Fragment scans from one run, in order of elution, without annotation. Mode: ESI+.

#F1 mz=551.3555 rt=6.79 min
[144.078, 43]|[144.095, 48]|[173.082, 39]|[232.914, 34]|[236.146, 61]|
[270.313, 61]|[285.177, 37]|[297.240, 42]|[300.316, 34]|[338.221, 100]|
[339.231, 48]|[340.212, 57]|[411.374, 41]|[482.377, 39]

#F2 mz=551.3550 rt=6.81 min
[198.014, 10]|[210.933, 9]|[221.144, 9]|[236.144, 19]|[270.313, 9]|
[281.235, 10]|[338.222, 33]|[340.215, 10]|[377.237, 9]|[397.248, 9]|
[401.217, 10]|[511.323, 10]|[549.295, 9]|[551.352, 100]

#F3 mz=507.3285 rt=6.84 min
[107.962, 10]|[171.083, 11]|[193.083, 8]|[236.922, 7]|[240.110, 10]|
[305.168, 9]|[336.296, 10]|[339.151, 8]|[351.183, 7]|[406.959, 8]|
[421.786, 8]|[423.328, 7]|[442.261, 8]|[507.327, 100]

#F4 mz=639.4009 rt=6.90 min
[123.119, 11]|[125.093, 9]|[163.116, 11]|[221.148, 11]|[289.926, 10]|
[307.236, 10]|[337.111, 13]|[339.214, 19]|[467.280, 9]|[467.394, 11]|
[485.297, 13]|[603.409, 9]|[621.391, 13]|[639.400, 100]

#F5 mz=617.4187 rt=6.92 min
[109.101, 16]|[135.002, 7]|[135.075, 15]|[145.102, 8]|[149.095, 13]|
[189.132, 8]|[313.216, 8]|[319.162, 8]|[319.223, 8]|[320.140, 7]|
[321.206, 8]|[322.190, 100]|[333.226, 8]|[472.896, 7]

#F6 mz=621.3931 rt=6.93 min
[322.192, 100]|[323.195, 19]|[324.189, 20]

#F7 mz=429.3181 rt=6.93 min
[129.054, 12]|[158.965, 15]|[163.994, 12]|[209.149, 9]|[274.931, 16]|
[286.195, 8]|[300.100, 8]|[311.300, 18]|[319.227, 8]|[320.209, 8]|
[354.234, 10]|[358.054, 11]|[413.320, 9]|[429.318, 100]

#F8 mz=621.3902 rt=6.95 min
[226.955, 11]|[261.265, 9]|[262.929, 11]|[288.928, 9]|[291.227, 12]|
[317.323, 9]|[322.191, 100]|[323.197, 9]|[324.188, 39]|[325.210, 12]|
[405.403, 10]|[504.250, 10]|[583.322, 10]|[619.424, 9]

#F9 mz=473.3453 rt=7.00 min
[111.080, 8]|[126.062, 9]|[169.081, 8]|[173.085, 7]|[200.890, 7]|
[200.951, 7]|[226.947, 7]|[317.052, 6]|[342.108, 6]|[372.256, 5]|
[429.096, 6]|[445.316, 8]|[466.851, 6]|[473.342, 100]

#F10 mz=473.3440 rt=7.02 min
[120.089, 9]|[135.004, 9]|[173.083, 8]|[190.993, 7]|[193.211, 7]|
[201.119, 11]|[244.169, 10]|[315.005, 6]|[340.884, 6]|[372.168, 6]|
[393.281, 9]|[402.846, 8]|[405.302, 8]|[473.343, 100]

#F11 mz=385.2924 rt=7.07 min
[175.110, 10]|[181.083, 7]|[197.917, 7]|[200.118, 9]|[242.899, 8]|
[272.169, 12]|[301.117, 8]|[324.328, 12]|[331.988, 6]|[337.223, 7]|
[355.208, 7]|[381.071, 6]|[383.090, 6]|[385.292, 100]

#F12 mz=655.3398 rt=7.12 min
[158.967, 16]|[163.088, 18]|[197.996, 22]|[200.942, 18]|[305.899, 20]|
[325.911, 18]|[344.814, 15]|[365.146, 18]|[435.159, 17]|[443.263, 19]|
[520.013, 16]|[598.342, 19]|[635.401, 16]|[655.334, 100]

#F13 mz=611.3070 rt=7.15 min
[193.001, 16]|[200.948, 18]|[238.903, 15]|[243.934, 14]|[273.181, 21]|
[276.918, 17]|[324.869, 18]|[343.215, 14]|[392.883, 16]|[399.208, 16]|
[576.372, 16]|[577.304, 15]|[584.788, 15]|[611.307, 100]

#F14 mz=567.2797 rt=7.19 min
[158.963, 15]|[220.938, 12]|[226.951, 12]|[235.133, 12]|[242.121, 10]|
[267.181, 11]|[280.152, 11]|[302.957, 11]|[323.177, 14]|[345.123, 10]|
[510.124, 10]|[521.151, 12]|[565.315, 11]|[567.275, 100]

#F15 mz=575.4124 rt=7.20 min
[107.966, 6]|[137.133, 8]|[158.961, 6]|[220.941, 5]|[247.123, 5]|
[277.139, 6]|[288.917, 5]|[289.157, 6]|[289.184, 5]|[300.316, 6]|
[304.909, 10]|[347.222, 5]|[414.850, 5]|[575.413, 100]

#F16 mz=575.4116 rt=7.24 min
[95.083, 16]|[111.114, 14]|[137.131, 16]|[158.961, 17]|[179.181, 16]|
[211.041, 18]|[215.166, 15]|[236.924, 17]|[304.897, 18]|[305.210, 16]|
[361.375, 25]|[461.322, 16]|[506.303, 15]|[575.414, 100]

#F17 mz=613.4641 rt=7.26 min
[152.150, 10]|[199.030, 9]|[216.927, 11]|[227.176, 8]|[267.123, 9]|
[287.165, 9]|[291.233, 9]|[292.283, 12]|[292.906, 12]|[360.906, 9]|
[379.119, 9]|[464.340, 13]|[548.223, 10]|[613.463, 100]

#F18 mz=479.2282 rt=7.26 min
[174.145, 20]|[182.057, 16]|[260.930, 16]|[264.090, 17]|[265.210, 13]|
[315.171, 15]|[343.207, 15]|[345.182, 23]|[377.327, 21]|[385.876, 15]|
[417.302, 18]|[477.265, 14]|[477.315, 14]|[479.228, 100]

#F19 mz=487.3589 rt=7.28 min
[107.967, 4]|[197.000, 3]|[218.911, 3]|[285.055, 4]|[298.186, 4]|
[300.907, 4]|[330.801, 3]|[375.032, 4]|[381.181, 3]|[401.231, 3]|
[404.791, 3]|[419.176, 3]|[485.361, 4]|[487.361, 100]

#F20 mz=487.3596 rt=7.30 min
[183.125, 9]|[188.917, 8]|[194.927, 7]|[231.078, 8]|[258.151, 7]|
[274.878, 6]|[293.213, 8]|[315.154, 7]|[329.141, 7]|[367.194, 22]|
[383.153, 8]|[468.196, 7]|[470.179, 8]|[487.358, 100]

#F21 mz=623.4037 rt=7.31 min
[209.083, 18]|[220.933, 20]|[226.946, 20]|[282.895, 18]|[288.918, 19]|
[295.169, 23]|[356.910, 20]|[436.900, 16]|[544.208, 23]|[549.327, 20]|
[605.407, 21]|[605.466, 17]|[609.203, 18]|[623.405, 100]

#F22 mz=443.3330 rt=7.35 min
[97.080, 9]|[121.103, 9]|[139.007, 10]|[143.918, 8]|[158.964, 9]|
[226.954, 10]|[250.854, 8]|[251.044, 8]|[253.107, 8]|[267.191, 8]|
[291.156, 11]|[307.153, 9]|[351.150, 8]|[443.335, 100]

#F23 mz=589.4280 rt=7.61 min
[157.100, 16]|[246.952, 13]|[317.175, 13]|[324.902, 14]|[335.152, 14]|
[337.100, 15]|[343.234, 14]|[393.258, 13]|[404.891, 12]|[411.356, 15]|
[442.865, 13]|[531.274, 15]|[573.381, 16]|[589.426, 100]

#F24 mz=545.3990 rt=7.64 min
[158.961, 11]|[212.135, 15]|[262.931, 14]|[269.042, 12]|[272.888, 14]|
[305.916, 12]|[315.719, 17]|[324.883, 13]|[342.901, 12]|[347.245, 12]|
[361.383, 12]|[389.333, 14]|[543.253, 12]|[545.403, 100]

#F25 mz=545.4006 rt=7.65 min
[111.114, 23]|[135.002, 15]|[137.133, 22]|[182.134, 15]|[249.252, 16]|
[262.927, 16]|[294.878, 15]|[305.310, 14]|[330.890, 19]|[399.282, 17]|
[481.106, 21]|[484.364, 17]|[516.794, 15]|[545.402, 100]

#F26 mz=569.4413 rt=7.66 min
[153.048, 11]|[222.155, 16]|[226.963, 11]|[262.936, 14]|[278.897, 10]|
[317.134, 10]|[338.836, 10]|[353.174, 13]|[392.685, 11]|[443.324, 9]|
[478.251, 12]|[524.441, 18]|[567.233, 9]|[569.436, 100]

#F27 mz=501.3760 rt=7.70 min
[145.100, 6]|[148.075, 9]|[158.967, 6]|[159.966, 5]|[226.953, 4]|
[227.950, 6]|[257.300, 3]|[261.305, 4]|[271.246, 5]|[298.886, 6]|
[299.198, 5]|[300.198, 6]|[494.994, 3]|[501.375, 100]

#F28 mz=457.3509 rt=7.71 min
[119.081, 6]|[158.988, 6]|[162.098, 8]|[168.939, 9]|[200.952, 6]|
[261.129, 7]|[274.187, 7]|[291.228, 6]|[295.202, 7]|[318.883, 6]|
[331.226, 9]|[371.170, 8]|[409.221, 6]|[457.348, 100]

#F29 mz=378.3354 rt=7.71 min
[133.105, 13]|[165.025, 11]|[228.100, 14]|[228.945, 11]|[292.912, 18]|
[293.174, 48]|[305.250, 12]|[311.188, 100]|[312.185, 13]|[329.205, 43]|
[330.193, 13]|[339.133, 14]|[376.240, 18]|[378.332, 13]

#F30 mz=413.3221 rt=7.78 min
[90.975, 10]|[116.071, 7]|[150.122, 8]|[179.096, 7]|[215.038, 8]|
[216.072, 7]|[227.044, 6]|[256.902, 9]|[298.234, 9]|[301.311, 7]|
[367.190, 8]|[368.186, 7]|[371.183, 6]|[413.322, 100]

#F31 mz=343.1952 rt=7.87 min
[109.097, 19]|[112.989, 18]|[140.018, 17]|[145.026, 17]|[166.040, 20]|
[178.057, 17]|[183.073, 18]|[185.134, 17]|[214.012, 17]|[223.069, 18]|
[229.073, 27]|[275.139, 19]|[305.137, 17]|[343.192, 100]

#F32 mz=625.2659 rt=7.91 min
[200.951, 27]|[226.984, 19]|[503.252, 19]|[521.250, 19]|[538.259, 77]|
[539.259, 21]|[540.261, 18]|[565.233, 31]|[566.244, 56]|[581.290, 27]|
[582.266, 20]|[607.260, 26]|[622.234, 29]|[625.267, 100]

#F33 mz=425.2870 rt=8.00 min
[131.086, 14]|[133.103, 21]|[135.111, 15]|[152.942, 15]|[189.017, 19]|
[220.937, 14]|[236.928, 14]|[250.929, 15]|[288.207, 15]|[345.167, 16]|
[357.224, 20]|[400.321, 15]|[410.245, 15]|[425.289, 100]

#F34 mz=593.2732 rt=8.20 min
[226.953, 9]|[301.950, 13]|[320.044, 11]|[321.153, 10]|[338.306, 11]|
[349.143, 11]|[388.873, 13]|[393.210, 13]|[433.396, 9]|[460.322, 12]|
[562.358, 13]|[590.261, 15]|[591.266, 29]|[593.271, 100]

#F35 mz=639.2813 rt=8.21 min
[226.948, 29]|[281.136, 21]|[394.083, 29]|[439.883, 22]|[551.267, 24]|
[552.273, 100]|[553.277, 73]|[580.269, 20]|[581.244, 32]|[582.278, 19]|
[607.254, 25]|[637.245, 21]|[637.301, 35]|[637.415, 19]

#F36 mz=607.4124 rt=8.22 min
[164.921, 7]|[185.087, 11]|[200.953, 24]|[201.958, 9]|[226.959, 11]|
[285.192, 10]|[308.144, 7]|[311.191, 8]|[324.206, 9]|[336.930, 9]|
[388.230, 8]|[466.345, 9]|[515.351, 11]|[607.413, 100]

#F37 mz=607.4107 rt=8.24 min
[158.971, 12]|[200.949, 52]|[226.957, 11]|[243.946, 13]|[265.979, 9]|
[336.932, 15]|[351.220, 11]|[363.303, 9]|[385.184, 8]|[467.286, 8]|
[472.251, 8]|[569.269, 9]|[582.829, 11]|[607.411, 100]

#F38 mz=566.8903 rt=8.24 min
[90.973, 16]|[145.105, 14]|[158.968, 15]|[167.087, 14]|[172.089, 13]|
[202.164, 16]|[226.949, 100]|[294.191, 14]|[294.940, 31]|[363.925, 14]|
[412.183, 14]|[434.879, 18]|[500.167, 18]|[565.306, 15]

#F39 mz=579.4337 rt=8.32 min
[123.044, 11]|[151.153, 10]|[173.133, 9]|[226.950, 11]|[242.943, 8]|
[257.246, 9]|[294.222, 9]|[301.212, 100]|[301.750, 8]|[302.216, 33]|
[379.073, 8]|[489.301, 8]|[536.317, 10]|[577.089, 8]

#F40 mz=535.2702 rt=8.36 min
[128.962, 8]|[132.987, 8]|[152.959, 9]|[226.951, 13]|[390.284, 9]|
[405.219, 8]|[431.360, 9]|[505.251, 9]|[506.267, 10]|[507.287, 11]|
[508.290, 8]|[515.252, 20]|[533.262, 17]|[535.271, 100]

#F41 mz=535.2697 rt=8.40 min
[163.073, 12]|[195.136, 9]|[207.139, 10]|[253.139, 11]|[327.227, 11]|
[328.222, 10]|[359.800, 11]|[399.296, 10]|[463.317, 13]|[515.243, 11]|
[516.235, 11]|[519.301, 10]|[521.253, 10]|[535.274, 100]

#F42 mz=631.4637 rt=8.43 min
[193.059, 15]|[200.958, 17]|[264.926, 15]|[316.225, 13]|[326.022, 14]|
[327.226, 100]|[327.274, 14]|[328.230, 35]|[357.162, 15]|[368.256, 17]|
[430.187, 13]|[548.371, 15]|[610.490, 17]|[631.473, 20]

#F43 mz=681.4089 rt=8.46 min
[200.946, 16]|[218.121, 10]|[260.884, 11]|[281.943, 12]|[286.156, 9]|
[324.179, 10]|[432.251, 10]|[458.184, 9]|[590.333, 11]|[638.501, 9]|
[657.815, 9]|[672.526, 9]|[679.444, 9]|[681.406, 100]

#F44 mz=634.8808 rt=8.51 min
[90.976, 14]|[158.965, 39]|[170.188, 13]|[226.950, 100]|[227.953, 17]|
[275.197, 14]|[323.252, 11]|[327.276, 12]|[360.912, 10]|[382.925, 11]|
[430.970, 11]|[515.301, 11]|[578.201, 11]|[632.476, 11]

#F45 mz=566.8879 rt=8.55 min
[158.964, 37]|[204.110, 18]|[219.134, 14]|[226.951, 100]|[227.010, 12]|
[227.959, 16]|[364.130, 19]|[367.220, 12]|[371.247, 16]|[397.233, 12]|
[430.933, 14]|[521.337, 11]|[528.354, 16]|[550.531, 11]

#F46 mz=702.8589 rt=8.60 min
[159.969, 15]|[226.955, 100]|[228.955, 16]|[294.943, 22]|[306.000, 17]|
[362.931, 24]|[365.047, 13]|[425.198, 12]|[429.168, 13]|[463.432, 11]|
[572.380, 12]|[626.352, 11]|[630.288, 12]|[655.834, 12]

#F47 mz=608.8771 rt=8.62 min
[129.979, 14]|[162.996, 23]|[200.950, 100]|[226.951, 29]|[250.158, 15]|
[270.978, 22]|[271.070, 11]|[273.128, 11]|[310.917, 19]|[336.929, 24]|
[336.968, 13]|[349.202, 14]|[452.181, 12]|[607.337, 12]

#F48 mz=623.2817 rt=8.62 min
[193.072, 13]|[200.949, 17]|[201.955, 12]|[226.950, 18]|[349.236, 12]|
[427.742, 17]|[509.280, 22]|[545.261, 14]|[547.312, 11]|[605.264, 32]|
[606.395, 12]|[621.274, 11]|[621.388, 13]|[623.280, 100]

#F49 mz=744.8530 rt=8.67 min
[310.920, 16]|[336.935, 28]|[385.232, 100]|[385.797, 16]|[386.235, 42]|
[387.229, 21]|[391.345, 17]|[403.261, 22]|[404.903, 17]|[408.264, 18]|
[472.906, 22]|[540.894, 15]|[560.838, 16]|[593.821, 19]

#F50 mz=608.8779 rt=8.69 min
[158.963, 36]|[198.954, 14]|[200.952, 100]|[201.952, 13]|[268.096, 13]|
[309.249, 13]|[321.242, 14]|[336.922, 28]|[353.230, 13]|[362.943, 17]|
[383.219, 13]|[386.236, 15]|[408.329, 16]|[588.460, 13]

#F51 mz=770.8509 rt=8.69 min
[133.110, 14]|[158.960, 17]|[185.074, 16]|[226.953, 100]|[262.959, 13]|
[294.933, 18]|[362.928, 34]|[380.213, 18]|[422.870, 12]|[430.922, 32]|
[431.926, 15]|[490.878, 12]|[566.882, 17]|[705.336, 13]

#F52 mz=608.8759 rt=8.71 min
[132.961, 12]|[158.962, 12]|[200.952, 100]|[213.179, 13]|[218.963, 13]|
[226.951, 31]|[238.803, 16]|[265.966, 13]|[294.939, 15]|[307.285, 14]|
[313.903, 14]|[336.926, 19]|[380.907, 15]|[607.247, 13]

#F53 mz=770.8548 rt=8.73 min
[158.965, 20]|[216.918, 16]|[226.952, 100]|[287.124, 20]|[294.941, 23]|
[295.870, 15]|[307.010, 18]|[362.923, 61]|[363.935, 16]|[404.914, 15]|
[411.291, 22]|[498.905, 37]|[578.476, 15]|[702.506, 15]

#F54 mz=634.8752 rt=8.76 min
[158.965, 24]|[174.939, 11]|[220.941, 11]|[226.951, 100]|[227.964, 17]|
[264.949, 13]|[310.921, 11]|[324.267, 13]|[351.181, 11]|[414.835, 10]|
[569.309, 11]|[593.212, 11]|[599.925, 12]|[633.230, 11]

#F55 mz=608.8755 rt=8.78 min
[129.990, 11]|[142.932, 10]|[200.951, 100]|[202.958, 11]|[226.951, 17]|
[227.957, 12]|[232.914, 12]|[249.162, 12]|[289.175, 10]|[378.914, 12]|
[385.232, 11]|[422.069, 13]|[567.306, 10]|[576.358, 11]

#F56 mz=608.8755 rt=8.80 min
[158.964, 18]|[193.975, 10]|[200.952, 100]|[226.952, 16]|[257.943, 9]|
[269.866, 9]|[270.978, 11]|[287.195, 8]|[297.248, 11]|[310.921, 10]|
[336.930, 36]|[576.399, 9]|[576.897, 11]|[577.409, 10]

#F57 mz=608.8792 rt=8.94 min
[135.003, 13]|[158.961, 15]|[200.950, 80]|[209.080, 13]|[226.954, 28]|
[238.909, 13]|[271.874, 15]|[336.930, 20]|[337.948, 12]|[462.233, 12]|
[473.239, 14]|[575.260, 11]|[586.995, 12]|[607.294, 100]

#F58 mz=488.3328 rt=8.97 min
[158.966, 16]|[200.951, 11]|[216.927, 17]|[226.944, 29]|[266.966, 14]|
[336.912, 9]|[338.965, 11]|[375.277, 14]|[446.329, 12]|[453.209, 13]|
[485.323, 16]|[486.253, 14]|[486.372, 13]|[488.337, 100]

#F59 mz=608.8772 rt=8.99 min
[170.999, 13]|[200.952, 100]|[226.950, 12]|[268.933, 17]|[268.963, 10]|
[270.971, 12]|[314.209, 16]|[330.234, 17]|[336.918, 16]|[552.348, 10]|
[567.218, 9]|[605.271, 14]|[607.284, 14]|[607.353, 9]

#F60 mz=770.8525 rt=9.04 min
[125.900, 16]|[158.964, 27]|[184.072, 16]|[226.951, 72]|[226.999, 17]|
[227.950, 17]|[362.859, 16]|[362.928, 100]|[364.930, 16]|[430.912, 17]|
[431.922, 17]|[498.903, 16]|[566.890, 18]|[611.306, 16]

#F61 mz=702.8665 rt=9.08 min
[90.975, 16]|[226.951, 45]|[294.941, 17]|[362.233, 16]|[362.930, 100]|
[363.928, 20]|[364.916, 13]|[365.940, 16]|[390.275, 12]|[430.918, 86]|
[451.922, 13]|[498.898, 18]|[563.537, 14]|[566.892, 14]

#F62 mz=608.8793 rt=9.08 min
[128.957, 14]|[135.002, 14]|[158.960, 18]|[200.952, 100]|[201.961, 17]|
[226.951, 17]|[230.922, 13]|[295.089, 16]|[336.922, 26]|[337.932, 22]|
[367.186, 13]|[547.257, 14]|[548.284, 15]|[607.295, 25]

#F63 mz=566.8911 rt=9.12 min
[90.978, 9]|[105.068, 8]|[158.966, 19]|[209.145, 11]|[216.945, 9]|
[218.163, 8]|[226.952, 100]|[228.955, 9]|[235.137, 8]|[294.948, 7]|
[295.935, 9]|[315.217, 7]|[329.346, 9]|[535.276, 7]

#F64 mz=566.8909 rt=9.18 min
[158.963, 64]|[175.143, 9]|[186.128, 9]|[201.960, 10]|[226.949, 100]|
[227.952, 10]|[229.994, 11]|[232.091, 11]|[242.932, 9]|[294.936, 12]|
[296.848, 9]|[371.161, 11]|[537.301, 9]|[564.840, 15]

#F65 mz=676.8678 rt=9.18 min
[135.121, 20]|[200.952, 60]|[226.947, 13]|[233.225, 11]|[237.227, 10]|
[240.233, 13]|[254.245, 14]|[303.301, 16]|[321.311, 43]|[322.315, 25]|
[336.923, 25]|[338.341, 100]|[339.346, 56]|[675.281, 12]

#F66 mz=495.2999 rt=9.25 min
[153.053, 8]|[158.965, 21]|[179.173, 10]|[220.932, 8]|[226.876, 8]|
[226.954, 17]|[242.937, 9]|[249.158, 7]|[261.142, 7]|[306.915, 11]|
[345.289, 7]|[359.184, 7]|[428.211, 9]|[495.296, 100]

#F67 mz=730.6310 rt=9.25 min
[158.964, 10]|[226.952, 28]|[261.133, 6]|[294.953, 6]|[322.985, 6]|
[361.208, 8]|[388.108, 6]|[393.297, 100]|[394.298, 26]|[540.908, 7]|
[686.222, 7]|[687.239, 8]|[698.997, 6]|[728.484, 6]

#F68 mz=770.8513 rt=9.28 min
[90.975, 14]|[158.962, 22]|[226.950, 100]|[227.957, 13]|[228.961, 14]|
[247.164, 13]|[294.939, 42]|[362.932, 80]|[364.920, 15]|[413.263, 17]|
[430.912, 50]|[436.362, 12]|[498.904, 17]|[770.853, 12]

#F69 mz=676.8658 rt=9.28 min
[158.964, 22]|[200.947, 37]|[226.952, 71]|[265.957, 20]|[336.928, 94]|
[337.256, 25]|[338.357, 23]|[362.929, 25]|[404.805, 19]|[404.911, 100]|
[405.910, 20]|[472.912, 66]|[540.892, 50]|[621.344, 21]

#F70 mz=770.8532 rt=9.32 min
[158.961, 20]|[159.974, 16]|[226.952, 100]|[227.954, 16]|[228.840, 15]|
[294.854, 15]|[294.936, 43]|[362.927, 66]|[402.239, 18]|[430.912, 54]|
[498.896, 16]|[498.925, 31]|[566.901, 15]|[755.566, 17]

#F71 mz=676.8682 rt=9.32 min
[200.952, 100]|[226.955, 16]|[227.949, 23]|[266.966, 14]|[267.965, 16]|
[321.216, 14]|[336.928, 29]|[337.098, 13]|[393.282, 30]|[404.913, 16]|
[436.237, 17]|[453.129, 15]|[472.921, 16]|[544.872, 14]

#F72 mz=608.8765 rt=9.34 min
[176.969, 10]|[194.022, 13]|[194.072, 10]|[197.975, 9]|[200.952, 100]|
[226.950, 20]|[265.959, 10]|[268.940, 10]|[282.900, 9]|[310.931, 9]|
[336.924, 17]|[337.935, 11]|[606.036, 14]|[606.884, 10]

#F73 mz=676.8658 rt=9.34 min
[200.954, 20]|[226.952, 23]|[253.135, 14]|[265.953, 18]|[336.924, 100]|
[340.219, 18]|[362.932, 14]|[404.911, 20]|[472.902, 39]|[537.349, 13]|
[540.890, 20]|[542.333, 17]|[556.886, 13]|[611.319, 18]

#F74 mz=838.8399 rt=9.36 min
[158.961, 18]|[181.123, 14]|[200.955, 16]|[226.952, 83]|[294.934, 21]|
[362.923, 87]|[416.916, 15]|[430.913, 100]|[449.362, 16]|[465.215, 16]|
[474.945, 17]|[498.899, 17]|[566.903, 15]|[598.856, 14]

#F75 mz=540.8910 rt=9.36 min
[134.019, 8]|[135.007, 9]|[158.964, 15]|[158.991, 10]|[186.889, 9]|
[200.954, 100]|[226.950, 16]|[240.193, 9]|[243.943, 11]|[265.956, 10]|
[295.134, 10]|[367.388, 10]|[393.229, 9]|[538.300, 14]

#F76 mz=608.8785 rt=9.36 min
[200.952, 100]|[226.949, 22]|[249.158, 11]|[265.958, 11]|[268.939, 10]|
[270.981, 12]|[336.924, 24]|[362.916, 12]|[362.946, 14]|[365.137, 13]|
[367.320, 11]|[378.913, 14]|[404.910, 18]|[544.882, 12]

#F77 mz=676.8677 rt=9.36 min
[111.046, 15]|[158.964, 33]|[197.975, 20]|[200.950, 100]|[226.949, 23]|
[247.120, 19]|[268.970, 17]|[271.001, 16]|[313.259, 21]|[315.910, 19]|
[336.926, 61]|[445.368, 16]|[514.882, 15]|[609.356, 15]

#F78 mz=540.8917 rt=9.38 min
[107.973, 22]|[158.963, 20]|[200.954, 100]|[201.953, 18]|[202.965, 18]|
[226.949, 17]|[242.943, 18]|[265.966, 19]|[310.926, 18]|[321.131, 20]|
[336.917, 35]|[393.289, 17]|[399.264, 18]|[510.269, 17]

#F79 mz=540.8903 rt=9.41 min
[129.992, 12]|[158.962, 18]|[184.901, 12]|[200.954, 100]|[201.957, 8]|
[226.956, 19]|[227.957, 8]|[258.078, 11]|[298.922, 9]|[311.937, 11]|
[412.201, 12]|[430.840, 12]|[475.407, 9]|[538.899, 9]

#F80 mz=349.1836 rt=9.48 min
[179.140, 12]|[194.992, 12]|[220.201, 17]|[246.122, 16]|[270.080, 14]|
[289.105, 11]|[304.193, 11]|[349.181, 100]

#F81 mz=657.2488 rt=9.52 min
[158.959, 30]|[200.950, 36]|[226.952, 53]|[336.928, 24]|[580.220, 21]|
[592.495, 21]|[607.216, 25]|[621.271, 26]|[626.203, 22]|[639.235, 100]|
[640.236, 60]|[641.233, 45]|[642.227, 22]|[657.244, 73]

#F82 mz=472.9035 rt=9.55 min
[129.987, 20]|[132.983, 15]|[158.965, 36]|[167.060, 16]|[197.085, 22]|
[200.951, 100]|[202.951, 14]|[211.091, 18]|[226.947, 43]|[308.960, 15]|
[310.924, 24]|[311.913, 18]|[336.928, 22]|[413.260, 14]

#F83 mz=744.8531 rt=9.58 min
[200.952, 100]|[226.950, 35]|[265.960, 25]|[268.262, 18]|[270.981, 16]|
[336.923, 88]|[362.931, 26]|[372.260, 20]|[401.923, 31]|[404.914, 49]|
[405.930, 25]|[540.856, 18]|[676.870, 17]|[725.623, 22]

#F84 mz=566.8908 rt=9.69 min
[63.052, 5]|[158.966, 33]|[226.952, 100]|[226.997, 5]|[227.954, 11]|
[294.939, 4]|[307.161, 5]|[331.087, 4]|[362.932, 4]|[394.894, 7]|
[481.270, 5]|[501.425, 6]|[564.411, 5]|[565.266, 5]

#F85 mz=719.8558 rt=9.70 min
[158.962, 26]|[200.950, 34]|[226.957, 100]|[242.933, 50]|[243.948, 33]|
[265.959, 19]|[287.911, 20]|[310.929, 24]|[311.932, 20]|[378.884, 18]|
[378.914, 27]|[389.275, 16]|[430.912, 19]|[472.911, 16]

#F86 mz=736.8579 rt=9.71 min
[158.961, 35]|[226.951, 100]|[227.956, 19]|[243.937, 25]|[258.922, 16]|
[294.937, 29]|[362.928, 50]|[387.290, 16]|[401.935, 16]|[465.220, 21]|
[566.874, 36]|[634.884, 24]|[702.871, 32]|[733.570, 17]

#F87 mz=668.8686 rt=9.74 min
[158.966, 18]|[226.953, 100]|[294.936, 17]|[298.126, 16]|[336.912, 14]|
[362.925, 48]|[394.283, 15]|[395.908, 15]|[430.910, 35]|[430.957, 14]|
[447.884, 15]|[479.260, 16]|[498.907, 23]|[582.852, 17]

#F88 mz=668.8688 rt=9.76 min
[158.960, 37]|[176.145, 19]|[226.950, 100]|[294.933, 20]|[311.299, 19]|
[326.903, 21]|[328.914, 20]|[336.910, 21]|[394.886, 30]|[430.915, 20]|
[532.876, 19]|[566.893, 29]|[634.872, 27]|[645.371, 21]

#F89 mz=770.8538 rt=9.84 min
[135.005, 9]|[158.967, 11]|[200.952, 8]|[226.952, 100]|[294.939, 24]|
[336.936, 7]|[362.929, 57]|[363.934, 14]|[430.914, 54]|[432.931, 15]|
[491.122, 8]|[498.905, 15]|[567.241, 8]|[573.153, 7]

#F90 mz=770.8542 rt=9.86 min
[158.964, 27]|[200.945, 7]|[226.952, 100]|[228.956, 7]|[294.938, 34]|
[296.943, 7]|[362.928, 79]|[363.926, 11]|[430.916, 41]|[498.899, 11]|
[562.255, 6]|[566.930, 9]|[702.840, 8]|[736.479, 8]

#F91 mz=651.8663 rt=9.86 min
[158.965, 17]|[174.934, 15]|[226.953, 100]|[242.927, 48]|[243.939, 18]|
[245.960, 17]|[259.935, 16]|[278.178, 17]|[294.940, 19]|[313.834, 17]|
[319.131, 19]|[362.923, 29]|[421.832, 16]|[430.920, 22]

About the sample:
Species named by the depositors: Scleractinia
MS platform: maXis
Preparation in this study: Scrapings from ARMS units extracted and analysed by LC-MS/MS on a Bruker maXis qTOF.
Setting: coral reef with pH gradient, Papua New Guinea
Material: ARMS unit scrapings
Method: maXis qTOF LC-MS
Study: Papua New Guinea pH gradient ARMS
Tags: marine, coral, ARMS
